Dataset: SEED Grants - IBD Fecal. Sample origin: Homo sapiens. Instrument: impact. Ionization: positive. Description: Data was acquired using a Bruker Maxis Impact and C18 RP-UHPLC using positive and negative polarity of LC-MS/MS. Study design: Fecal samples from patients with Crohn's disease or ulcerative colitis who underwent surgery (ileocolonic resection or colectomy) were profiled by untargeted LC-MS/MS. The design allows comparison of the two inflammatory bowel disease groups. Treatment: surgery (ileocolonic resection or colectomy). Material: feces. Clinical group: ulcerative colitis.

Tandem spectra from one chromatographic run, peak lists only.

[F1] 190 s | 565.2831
136.0762 2
565.2838 100

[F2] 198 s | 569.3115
84.0813 2
569.3139 100

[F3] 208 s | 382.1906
382.1873 100

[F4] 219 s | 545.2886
120.0801 4
520.7788 5
542.2771 36
542.7767 27
543.2760 11
543.7836 8
545.2841 100

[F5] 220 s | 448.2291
124.0762 6
180.1003 12
251.0812 8
391.1967 7
435.2199 6
437.2321 5
445.2200 9
445.7160 5
448.2296 100

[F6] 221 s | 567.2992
133.0852 5
180.0962 2
251.0807 2
349.1826 4
393.2137 3
437.2403 2
542.2752 3
564.2900 32
564.7922 23
565.2922 9
567.2994 100

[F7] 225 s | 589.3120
89.0611 3
133.0858 2
217.1109 2
305.1593 2
349.1845 3
393.2101 3
437.2406 3
481.2671 3
564.2952 2
586.3028 28
586.8052 12
587.3113 7
587.8065 2
589.3112 100

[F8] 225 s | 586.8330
89.0627 97
133.0808 76
155.0752 65
437.2301 41
558.0196 100

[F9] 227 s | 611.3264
89.0621 3
133.0865 4
177.1123 2
303.1699 2
305.1564 2
349.1824 2
393.2110 3
437.2397 2
481.2648 2
586.2925 2
586.7897 1
608.3169 27
608.8189 23
609.3146 10
609.8188 1
611.3257 100

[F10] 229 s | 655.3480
261.1283 4
303.1698 4
305.1566 4
437.2349 5
481.2686 5
630.8227 4
652.3427 31
652.8456 22
653.3412 10
653.8437 8
655.3502 100

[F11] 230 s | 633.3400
89.0600 4
95.0486 1
133.0882 9
177.1112 2
199.0988 2
261.1295 3
305.1549 2
331.1751 2
349.1812 3
375.1954 2
393.2127 5
437.2348 3
481.2623 3
569.3150 2
630.3291 30
630.8338 18
631.3320 9
631.8292 2
633.3381 100

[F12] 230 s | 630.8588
89.0608 42
111.0443 35
133.0869 100
177.1121 32
287.1509 31
305.1529 52
311.0768 31
349.1841 30
393.2184 34
437.2375 73
481.2569 31

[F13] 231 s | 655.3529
89.0601 4
133.0837 4
177.1131 1
180.1002 1
251.0779 1
261.1283 1
303.1322 1
305.1546 2
349.1837 2
393.2095 2
429.1578 1
437.2350 3
481.2595 4
525.2819 2
630.3232 1
630.8243 1
652.3433 26
652.8444 19
653.3430 9
655.3503 100

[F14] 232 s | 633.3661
89.0610 65
113.0633 17
133.0872 100
137.0558 18
139.0748 16
155.0700 39
175.0946 18
177.1108 58
239.1474 23
287.1477 21
630.3298 64
630.8295 53
631.3286 27

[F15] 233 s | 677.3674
89.0606 1
133.0859 4
177.1118 2
180.1012 1
229.1563 2
243.1204 1
261.1313 1
287.1526 1
305.1535 2
393.2120 2
419.2302 1
437.2378 3
438.2376 1
481.2656 3
569.3194 1
674.3557 28
674.8574 19
675.3566 11
675.8605 4
677.3624 100

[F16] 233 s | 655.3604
87.0454 11
89.0613 66
124.0790 11
131.0683 13
133.0869 100
137.0567 15
155.0706 23
177.1104 39
178.1165 15
195.1230 14
283.1752 12
287.1496 19
341.1415 16
393.2088 12
481.2532 12
652.3403 71
652.8404 38
653.3517 21

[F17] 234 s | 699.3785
133.0872 11
177.1107 6
243.1227 5
349.1843 4
419.2281 3
437.2301 5
569.3161 3
696.3693 28
696.8687 22
697.3742 15
697.8758 4
699.3765 100

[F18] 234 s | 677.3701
87.0451 1
89.0611 5
90.0648 2
111.0419 1
133.0857 10
177.1132 2
180.1028 1
243.1214 2
305.1591 2
331.1682 2
349.1838 1
375.1996 2
393.2086 3
430.2000 2
437.2361 3
481.2599 3
482.2637 1
525.2866 2
569.3154 1
674.3563 28
674.8588 20
675.3568 8
675.8660 1
677.3632 100

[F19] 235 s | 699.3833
89.0627 3
133.0849 6
173.0779 1
177.1126 2
305.1551 1
331.1772 1
349.1879 2
393.2071 2
437.2395 4
481.2549 4
569.3077 1
696.3668 28
696.8708 19
697.3741 10
697.8686 3
699.3771 100

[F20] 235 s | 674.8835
89.0615 83
113.0603 14
131.0688 15
133.0867 100
137.0587 16
155.0697 20
177.1110 39
243.1230 14
261.1333 14
287.1504 14
349.1825 19
393.2081 15
437.2313 20
481.2631 22
482.7989 14
525.2819 26

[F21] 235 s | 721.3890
89.0620 4
133.0854 12
175.0957 3
177.1134 4
481.2610 4
569.3029 4
718.3826 28
718.8796 12
719.3901 13
719.8812 3
721.3902 100

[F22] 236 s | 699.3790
87.0455 1
89.0616 3
133.0870 6
137.0585 1
177.1140 3
180.1078 1
199.0954 1
229.1546 3
243.1273 1
261.1309 2
305.1619 2
349.1875 2
375.2076 1
393.2108 3
437.2365 3
481.2631 5
482.2637 1
525.2911 2
569.3253 2
644.0063 1
674.3527 2
696.3701 26
696.8716 19
697.3700 7
697.8778 3
699.3777 100

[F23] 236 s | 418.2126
180.1069 5
235.1237 6
249.1386 13
294.1359 100
295.1376 27

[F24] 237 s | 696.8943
89.0603 74
133.0850 100
137.0607 21
155.0716 22
177.1143 41
195.1215 17
243.1214 18
349.1903 17
393.2029 18
437.2378 20
481.2647 25

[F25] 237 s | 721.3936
89.0577 2
133.0848 7
155.0710 2
217.1080 2
261.1280 2
305.1497 1
331.1842 1
349.1818 2
437.2317 3
481.2595 3
525.2877 2
622.0246 1
718.3809 30
718.8820 22
719.3838 10
719.8826 4
721.3892 100

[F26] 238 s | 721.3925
89.0608 5
133.0861 5
155.0713 2
180.1019 1
305.1550 2
349.1859 1
393.2080 3
437.2381 3
472.2112 2
481.2595 3
525.2889 3
569.3171 1
718.3827 23
718.8848 20
719.3843 9
719.8906 3
721.3906 100

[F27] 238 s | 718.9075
87.0452 24
89.0611 41
133.0867 100
155.0666 20
177.1162 18
239.1468 18
287.1472 19
305.1617 21
375.2064 24
393.2087 19
437.2319 31
472.2032 44
481.2555 38
525.2930 29
622.0293 23

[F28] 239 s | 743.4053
89.0608 2
133.0864 7
180.1009 2
305.1548 3
349.1835 1
393.2076 2
437.2341 4
463.2489 2
481.2674 3
525.2877 2
569.3173 2
613.3423 2
718.3881 2
740.3953 22
740.8966 18
741.3991 9
741.9008 2
743.4034 100

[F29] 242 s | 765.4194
89.0600 5
133.0853 10
177.1115 5
393.2120 5
437.2396 3
481.2632 6
569.3100 3
762.4052 24
762.9048 13
763.4125 11
763.9182 4
765.4156 100

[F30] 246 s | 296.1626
110.0607 26
124.0752 100
125.0827 50
136.0754 19
164.0714 34
211.1221 44
212.1264 17
225.1417 16
269.1277 30
270.1356 19
271.1437 10
282.1397 9
283.1459 22
284.1454 11
285.1573 67
286.1609 15

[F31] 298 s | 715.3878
86.0975 11
105.0636 20
110.0715 20
116.0718 8
129.1010 12
159.0923 13
181.0590 11
185.1277 7
187.1456 8
199.0696 8
199.1786 11
200.1385 6
216.0973 100
217.0991 12
252.1146 5
284.1609 7
329.1829 22
368.1567 7
500.2779 5
528.2904 5
556.3139 6

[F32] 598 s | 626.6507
190.9010 5
394.9741 6
478.9923 4
540.0100 5
541.0084 10
542.0143 6
559.0226 5
623.0323 100
624.0355 60
625.0393 6

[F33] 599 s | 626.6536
190.9043 6
332.9528 4
456.9876 6
476.9961 4
477.9909 7
541.0060 13
542.0125 10
559.0258 6
622.0201 9
623.0303 100
624.0350 67
625.0408 6
